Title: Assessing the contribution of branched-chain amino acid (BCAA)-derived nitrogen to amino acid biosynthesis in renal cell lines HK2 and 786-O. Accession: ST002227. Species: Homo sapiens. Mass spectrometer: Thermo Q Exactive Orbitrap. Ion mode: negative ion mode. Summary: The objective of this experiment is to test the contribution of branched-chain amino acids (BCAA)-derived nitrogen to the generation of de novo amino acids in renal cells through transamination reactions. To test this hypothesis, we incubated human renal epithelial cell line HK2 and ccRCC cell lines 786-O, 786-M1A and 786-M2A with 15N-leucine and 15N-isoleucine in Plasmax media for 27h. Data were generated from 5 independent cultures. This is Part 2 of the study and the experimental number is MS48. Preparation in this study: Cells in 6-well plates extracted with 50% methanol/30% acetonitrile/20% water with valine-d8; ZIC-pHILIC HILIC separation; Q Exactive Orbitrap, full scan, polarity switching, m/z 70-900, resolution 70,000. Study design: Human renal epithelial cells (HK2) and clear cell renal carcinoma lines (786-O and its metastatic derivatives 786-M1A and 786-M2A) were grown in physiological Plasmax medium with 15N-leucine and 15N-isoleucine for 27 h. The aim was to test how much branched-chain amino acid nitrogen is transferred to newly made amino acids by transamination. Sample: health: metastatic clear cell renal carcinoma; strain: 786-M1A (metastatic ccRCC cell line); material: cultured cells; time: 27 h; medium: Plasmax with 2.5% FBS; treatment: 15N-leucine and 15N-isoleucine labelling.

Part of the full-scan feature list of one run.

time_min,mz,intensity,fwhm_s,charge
9.63,300.084,2.3e5,16,-
9.63,193.035,2.2e5,27,-
9.63,78.959,1.4e5,15,-
9.63,154.044,1.2e5,19,-
9.63,597.179,1.1e5,15,-
9.63,258.037,1.0e5,20,-
9.63,249.170,1.0e5,192,-
9.63,170.101,8.4e4,23,-
9.63,236.977,7.0e4,16,-
9.63,127.040,6.4e4,51,-
9.65,85.029,2.6e5,63,-
9.65,219.003,2.1e5,19,-
9.65,181.026,1.9e5,19,-
9.65,360.068,1.9e5,16,-
9.65,198.025,1.7e5,18,-
9.65,282.091,1.5e5,19,-
9.65,167.011,8.7e4,19,-
9.65,423.156,8.1e4,16,-
9.65,228.064,8.0e4,18,-
9.65,201.076,7.3e4,34,-
9.65,142.050,7.2e4,58,-
9.67,288.075,2.1e5,15,-
9.67,207.003,1.7e5,18,-
9.67,94.993,1.1e5,37,-
9.67,226.963,1.0e5,16,-
9.67,166.051,8.1e4,197,-
9.67,227.051,6.8e4,15,-
9.67,321.103,6.4e4,14,-
9.67,217.057,6.3e4,40,-
9.67,154.073,5.5e4,9,-
9.67,125.006,5.3e4,18,-
9.69,285.063,4.7e5,13,1
9.69,261.063,3.0e5,11,-
9.69,154.068,2.0e5,11,-
9.69,365.114,1.4e5,10,-
9.69,154.067,1.3e5,9,-
9.69,253.958,1.2e5,32,-
9.69,219.164,9.3e4,37,-
9.69,276.970,6.5e4,19,-
9.69,94.977,6.5e4,24,-
9.71,90.971,7.1e5,9,-
9.71,154.087,1.4e5,49,-
9.71,170.082,1.3e5,152,-
9.71,283.973,1.2e5,10,-
9.71,148.004,6.2e4,14,-
9.73,281.977,8.3e5,13,-
9.73,420.117,1.2e5,14,-
9.73,282.976,9.5e4,10,-
9.73,239.013,8.7e4,11,-
9.73,154.070,5.4e4,9,-
9.75,147.029,3.0e5,75,-
9.75,359.954,1.6e5,10,-
9.75,255.008,9.9e4,11,-
9.75,446.041,7.6e4,12,-
9.78,239.039,4.1e5,34,1
9.78,214.970,9.3e4,19,-
9.78,406.003,8.2e4,14,-
9.78,196.054,7.1e4,22,-
9.78,424.059,5.2e4,13,-
9.80,96.969,6.0e5,25,-
9.80,208.934,5.2e5,14,-
9.80,134.894,2.2e5,8,-
9.80,210.931,1.9e5,13,-
9.80,215.032,1.7e5,5,-
9.80,287.051,1.2e5,4,-
9.80,183.082,9.8e4,5,-
9.80,375.949,6.1e4,13,-
9.82,173.957,7.6e5,11,-
9.82,219.164,8.4e4,37,-
9.82,428.214,5.5e4,15,-
9.84,129.092,5.5e5,8,-
9.84,208.984,1.6e5,14,-
9.84,374.093,7.6e4,19,-
9.86,174.954,5.5e5,42,-
9.86,122.024,5.3e4,72,-
9.88,90.971,7.3e5,9,-
9.88,140.919,1.3e5,40,-
9.88,174.961,1.1e5,23,-
9.88,273.882,9.6e4,39,-
9.88,334.895,8.6e4,11,-
9.88,347.102,8.0e4,75,-
9.88,206.949,6.5e4,14,-
9.88,314.930,6.2e4,10,-
9.88,262.906,5.7e4,10,-
9.93,116.928,8.3e5,17,-
9.93,127.051,3.7e5,5,-
9.93,76.970,3.3e5,28,-
9.93,164.035,3.0e5,132,-
9.93,192.911,9.7e4,40,-
9.93,332.858,7.1e4,13,-
9.93,394.146,6.9e4,13,-
9.93,350.859,5.0e4,9,-
9.95,107.934,2.9e5,75,-
9.95,294.903,7.3e4,15,-
9.95,276.062,5.6e4,9,-
9.95,172.965,5.0e4,11,-
9.97,131.046,5.0e5,4,-
9.97,292.058,1.5e5,16,-
9.97,302.072,1.5e5,14,-
9.97,94.993,1.0e5,15,-
9.97,96.984,9.1e4,81,-
9.97,418.964,7.1e4,23,-
9.99,90.971,7.8e5,8,-
9.99,129.092,5.6e5,13,-
9.99,239.076,1.5e5,15,-
9.99,325.124,1.3e5,15,-
9.99,109.052,6.2e4,33,-
9.99,206.046,5.2e4,21,-
10.01,203.834,2.2e5,58,-
10.01,229.043,1.4e5,21,-
10.01,155.071,6.5e4,11,-
10.03,230.039,7.6e5,21,1
10.03,385.145,3.6e5,10,1
10.03,273.007,2.0e5,21,-
10.03,320.026,1.8e5,16,1
10.03,403.554,1.5e5,18,-
10.03,125.035,1.4e5,16,-
10.03,201.019,9.9e4,18,-
10.03,463.040,8.3e4,19,-
10.05,322.112,3.4e5,16,-
10.05,397.003,2.9e5,16,1
10.05,207.035,2.7e5,19,-
10.05,291.130,2.1e5,10,-
10.05,335.094,1.5e5,13,-
10.05,101.072,1.2e5,14,-
10.05,397.068,9.5e4,13,-
10.05,107.025,8.4e4,15,-
10.05,481.162,5.9e4,10,-
10.07,102.056,5.2e5,34,-
10.07,146.058,2.9e5,15,-
10.07,357.076,1.7e5,14,-
10.07,321.022,1.6e5,14,-
10.07,378.993,8.8e4,18,-
10.07,503.145,5.9e4,10,-
10.07,109.040,5.6e4,21,-
10.09,114.056,7.5e5,14,-
10.09,136.863,6.7e5,5,-
10.09,210.931,6.3e5,5,-
10.09,113.035,4.8e5,8,-
10.09,248.972,4.4e5,6,-
10.09,144.975,3.9e5,192,-
10.09,99.925,3.4e5,5,-
10.09,111.020,3.4e5,13,-
10.09,286.911,3.0e5,6,-
10.09,135.970,2.6e5,14,-
10.09,80.012,2.2e5,193,-
10.09,184.967,2.2e5,42,-
10.09,126.003,2.2e5,5,-
10.09,122.967,1.9e5,38,-
10.09,216.035,1.3e5,5,-
10.09,288.908,1.3e5,10,-
10.09,180.066,1.2e5,14,-
10.09,166.957,1.2e5,42,-
10.09,117.928,1.1e5,44,-
10.09,277.050,1.1e5,8,-
10.09,131.084,1.0e5,10,-
10.09,145.050,1.0e5,31,-
10.09,196.902,9.7e4,39,-
10.09,402.164,5.6e4,10,-
10.12,167.851,2.4e5,58,-
10.12,145.067,2.3e5,16,-
10.12,143.915,9.4e4,49,-
10.12,219.186,8.7e4,29,-
10.12,94.983,7.2e4,41,-
10.12,343.061,6.2e4,14,-
10.12,145.074,6.0e4,13,-
10.12,300.093,6.0e4,9,-
10.14,299.096,6.9e5,11,1
10.14,305.011,3.9e5,13,-
10.14,114.019,3.6e5,18,-
10.14,205.832,2.3e5,57,-
10.14,168.042,1.8e5,21,-
10.14,145.043,1.5e5,8,-
10.14,145.069,8.0e4,14,-
10.14,308.097,7.6e4,16,-
10.14,145.080,7.5e4,13,-
10.14,382.988,7.0e4,13,-
10.14,404.054,6.8e4,15,-
10.16,132.043,4.2e5,15,-
10.16,153.027,1.5e5,15,-
10.16,285.081,1.1e5,10,-
10.16,126.905,8.0e4,42,-
10.16,365.134,7.6e4,14,-
10.16,193.020,5.0e4,10,-
10.18,378.971,9.0e4,24,-
10.18,95.025,6.7e4,20,-
10.20,249.054,1.5e5,15,-
10.20,94.983,6.6e4,14,-
10.20,236.952,5.6e4,37,-
10.22,76.970,3.0e5,25,-
10.22,216.023,1.9e5,18,-
10.22,180.812,9.6e4,42,-
10.22,222.764,8.8e4,18,-
10.24,78.919,1.5e5,42,-
10.24,207.829,9.0e4,48,-
10.24,262.907,6.2e4,13,-
10.24,403.193,5.3e4,9,-
10.26,162.959,2.1e5,38,-
10.26,80.917,2.0e5,42,-
10.26,171.847,1.0e5,39,-
10.28,195.905,2.8e5,43,-
10.28,228.931,2.2e5,14,-
10.28,156.943,2.1e5,48,-
10.28,142.917,1.2e5,43,-
10.28,222.914,8.8e4,15,-
10.28,334.895,8.1e4,13,-
10.28,140.978,8.0e4,47,-
10.28,224.762,5.4e4,18,-
10.28,312.913,5.0e4,8,-
10.30,170.996,5.6e5,72,-
10.30,272.882,4.1e5,38,-
10.30,233.923,2.6e5,19,1
10.30,155.946,1.8e5,18,-
10.30,294.903,1.1e5,13,-
10.30,188.939,1.0e5,16,-
10.30,219.164,8.8e4,15,-
10.30,400.867,6.4e4,8,-
10.30,172.949,5.9e4,20,-
10.30,328.878,5.1e4,15,-
10.30,284.267,5.0e4,53,-
10.32,116.928,8.4e5,23,-
10.32,93.019,8.0e4,41,-
10.32,258.920,6.8e4,34,-
10.32,134.961,6.4e4,26,-
10.32,391.907,5.5e4,13,-
10.35,105.936,7.3e5,54,-
10.35,313.930,3.3e5,19,-
10.35,310.901,2.9e5,16,1
10.35,252.883,1.9e5,18,-
10.35,234.921,1.7e5,19,-
10.35,292.891,1.4e5,24,-
10.35,281.150,1.3e5,51,-
10.35,330.861,8.5e4,13,-
10.35,350.860,7.1e4,15,-
10.35,86.024,7.0e4,24,-
10.35,456.003,6.2e4,5,-
10.35,314.929,5.9e4,14,-
10.35,126.030,5.1e4,20,-
10.37,138.019,5.9e5,21,-
10.37,235.953,4.5e5,40,-
10.37,254.881,2.2e5,18,-
10.37,372.021,1.7e5,6,-
10.37,335.010,1.4e5,8,-
10.37,117.055,1.2e5,44,-
10.37,332.858,7.5e4,15,-
10.37,477.985,6.8e4,6,-
10.37,198.864,5.7e4,23,-
10.37,276.931,5.0e4,16,-
10.39,99.045,4.6e5,15,-
10.39,664.116,3.9e5,13,1
10.39,350.040,3.1e5,9,-
10.39,194.868,2.9e5,44,-
10.39,114.936,2.3e5,62,-
10.39,278.000,2.2e5,6,-
10.39,76.521,1.4e5,4,-
10.39,265.018,1.1e5,7,-
10.39,321.130,1.0e5,9,-
10.39,221.149,9.3e4,192,-
10.39,351.036,7.4e4,6,-
10.41,121.029,8.7e5,21,-
10.41,147.029,3.4e5,20,-
10.41,196.866,2.4e5,47,-
10.41,397.987,2.3e5,5,-
10.41,411.089,2.0e5,6,-
10.41,116.934,1.2e5,175,-
10.41,184.061,9.8e4,9,-
10.41,215.092,8.8e4,11,-
10.41,173.045,8.6e4,21,-
10.41,166.022,7.9e4,52,-
10.41,215.055,7.6e4,9,-
10.41,108.021,6.1e4,11,-
10.41,331.071,5.3e4,13,-
10.43,84.009,5.6e5,23,-
10.43,140.071,1.8e5,14,-
10.43,366.989,1.4e5,7,-
10.43,244.118,1.4e5,10,-
10.43,94.993,1.1e5,33,-
10.43,368.987,8.0e4,6,-
10.43,174.076,6.4e4,7,-
10.45,76.521,4.8e5,5,-
10.45,346.055,3.3e5,16,-
10.45,657.123,3.0e5,14,1
10.45,251.164,2.1e5,295,-
10.45,679.105,2.0e5,7,1
10.45,387.999,1.7e5,6,-
10.45,386.002,1.7e5,7,-
10.45,306.031,1.2e5,7,-
10.45,197.056,1.1e5,5,-
10.45,347.052,1.1e5,7,-
10.45,175.024,1.0e5,9,-
10.45,129.540,9.6e4,12,-
10.45,210.088,9.2e4,10,-
10.47,306.090,9.2e5,15,-
10.47,406.000,3.2e5,15,1
10.47,160.007,1.5e5,9,-
10.47,177.033,1.3e5,11,-
10.47,228.098,1.0e5,17,-
10.47,87.054,6.1e4,6,-
10.47,153.066,5.9e4,7,-
10.49,635.141,8.7e5,12,1
10.49,305.044,4.3e5,21,-
10.49,107.934,3.9e5,54,-
10.49,76.770,1.5e5,14,-
10.49,260.088,1.4e5,12,-
10.49,143.045,1.4e5,13,-
10.49,289.062,1.2e5,10,-
10.49,651.103,6.9e4,10,-
10.51,329.053,8.9e5,15,1
10.51,76.521,5.2e5,9,-
10.51,344.023,1.8e5,12,-
10.53,104.035,7.7e5,19,-
10.53,153.032,6.3e5,12,-
10.53,146.057,4.7e5,15,-
10.53,288.065,4.3e5,14,-
10.53,304.060,3.3e5,16,-
10.53,491.075,1.7e5,5,-
10.55,146.025,9.5e5,8,-
10.55,306.131,6.7e5,14,-
10.55,475.110,6.7e5,14,-
10.55,306.099,5.3e5,15,-
10.55,146.031,4.9e5,9,-
10.55,306.015,4.8e5,7,-
10.55,321.087,2.8e5,16,-
10.55,254.078,2.6e5,14,-
10.55,306.037,2.6e5,10,-
10.55,103.054,9.5e4,7,-
10.57,273.085,4.9e5,14,-
10.57,146.022,4.4e5,5,-
10.57,146.095,4.2e5,13,-
10.57,169.030,3.7e5,16,-
10.57,147.061,3.4e5,9,-
10.57,476.107,3.4e5,14,-
10.57,145.995,2.9e5,10,-
10.57,153.036,2.8e5,11,-
10.57,234.978,2.8e5,13,-
10.57,128.029,2.5e5,9,-
10.57,366.042,9.8e4,11,-
10.57,128.050,9.3e4,11,-
10.57,236.976,7.8e4,15,-
10.57,250.092,7.4e4,11,-
10.57,102.046,6.1e4,11,-
10.59,331.045,3.5e5,13,-
10.59,87.008,2.4e5,6,-
10.59,357.133,2.2e5,8,-
10.59,332.042,2.0e5,14,-
10.61,125.899,4.8e5,23,-
10.61,231.061,4.7e5,13,-
10.61,80.965,3.3e5,13,-
10.61,498.090,2.7e5,15,-
10.61,294.095,2.5e5,15,-
10.61,152.035,2.4e5,241,-
10.61,100.040,2.0e5,5,-
10.61,186.025,1.6e5,5,-
10.61,91.996,7.2e4,16,-
10.64,202.003,6.3e5,19,-
10.64,497.092,4.3e5,16,-
10.64,293.098,4.0e5,16,-
10.64,183.970,3.8e5,18,-
10.64,85.029,2.8e5,55,-
10.64,317.073,2.0e5,10,-
10.64,203.000,1.9e5,14,-
10.64,379.977,1.8e5,6,-
10.64,261.028,1.5e5,6,-
10.66,337.062,7.3e5,13,-
10.66,146.036,5.4e5,16,-
10.66,145.997,4.2e5,13,-
10.66,98.024,4.1e5,142,-
10.66,204.050,4.1e5,13,-
10.66,338.059,2.7e5,13,-
10.66,143.071,1.7e5,82,-
10.66,205.048,9.9e4,14,-
10.68,129.055,2.3e5,380,-
10.68,184.001,1.6e5,14,-
10.68,232.059,6.0e4,11,-
10.70,521.131,5.5e5,10,1
10.70,146.018,1.2e5,15,-
10.70,488.160,1.1e5,10,-
10.72,267.071,5.0e5,11,-
10.72,125.900,5.0e5,15,-
10.72,361.101,3.0e5,9,-
10.72,208.020,2.4e5,15,-
10.72,215.960,2.0e5,19,-
10.72,359.044,1.5e5,15,-
10.72,243.061,1.5e5,13,-
10.72,246.967,1.5e5,10,-
10.72,185.154,1.3e5,9,-
10.72,429.103,1.3e5,9,-
10.72,302.098,1.0e5,6,-
10.72,506.097,9.2e4,12,-
10.74,245.970,6.2e5,21,-
10.74,383.083,5.4e5,11,-
10.74,261.072,3.9e5,13,-
10.74,684.082,2.4e5,11,-
10.74,201.981,2.1e5,21,-
10.74,405.065,1.4e5,11,-
10.74,93.018,9.3e4,25,-
10.74,184.061,8.8e4,23,-
10.76,471.104,2.8e5,10,-
10.76,225.098,2.0e5,11,-
10.76,147.025,1.3e5,5,-
